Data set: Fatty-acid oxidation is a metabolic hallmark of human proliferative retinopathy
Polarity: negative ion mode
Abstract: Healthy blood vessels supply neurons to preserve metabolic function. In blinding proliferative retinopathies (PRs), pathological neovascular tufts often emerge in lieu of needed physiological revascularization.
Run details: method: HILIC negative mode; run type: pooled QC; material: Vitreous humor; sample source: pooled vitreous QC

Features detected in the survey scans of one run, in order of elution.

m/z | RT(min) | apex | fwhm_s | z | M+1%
112.986 | 0.34 | 1.4e5 | 2 | - | -
99.020 | 0.34 | 3.8e5 | 2 | - | -
274.060 | 0.35 | 3.7e5 | 8 | - | -
100.934 | 0.36 | 9.5e5 | 2 | - | -
176.984 | 0.36 | 6.8e5 | 74 | - | -
283.264 | 0.36 | 6.3e5 | 16 | 1 | 24
256.236 | 0.36 | 1.8e5 | 16 | - | -
75.009 | 0.36 | 1.7e5 | 8 | - | -
119.017 | 0.36 | 1.1e6 | 2 | 1 | 7
89.024 | 0.36 | 9.0e5 | 1 | - | -
148.989 | 0.36 | 2.3e5 | 42 | - | -
77.970 | 0.36 | 1.9e5 | 42 | - | -
194.940 | 0.36 | 1.7e5 | 41 | - | -
121.030 | 0.36 | 1.4e5 | 6 | - | -
110.993 | 0.36 | 3.0e5 | 3 | - | -
158.912 | 0.36 | 2.6e5 | 20 | - | -
247.062 | 0.36 | 2.2e5 | 43 | - | -
156.944 | 0.36 | 2.2e5 | 4 | - | -
96.009 | 0.36 | 1.9e5 | 9 | - | -
134.973 | 0.36 | 1.8e5 | 8 | - | -
210.059 | 0.36 | 1.5e5 | 4 | - | -
110.000 | 0.36 | 1.4e5 | 6 | - | -
157.123 | 0.37 | 5.0e5 | 91 | - | -
163.113 | 0.37 | 2.1e5 | 46 | - | -
288.076 | 0.37 | 1.6e5 | 3 | - | -
170.971 | 0.37 | 1.4e5 | 6 | - | -
141.001 | 0.37 | 2.3e5 | 5 | - | -
175.037 | 0.38 | 2.2e5 | 2 | - | -
95.980 | 0.38 | 2.0e5 | 8 | - | -
130.944 | 0.39 | 4.7e5 | 8 | - | -
260.956 | 0.39 | 2.9e5 | 38 | - | -
100.934 | 0.40 | 1.1e6 | 4 | - | -
89.024 | 0.40 | 1.0e6 | 3 | - | -
212.065 | 0.40 | 9.1e5 | 24 | - | -
214.079 | 0.41 | 4.0e5 | 86 | - | -
132.996 | 0.41 | 1.6e5 | 7 | - | -
177.040 | 0.42 | 1.3e6 | 7 | - | -
119.017 | 0.42 | 1.0e6 | 4 | - | -
212.065 | 0.42 | 9.8e5 | 102 | - | -
110.993 | 0.42 | 3.2e5 | 6 | - | -
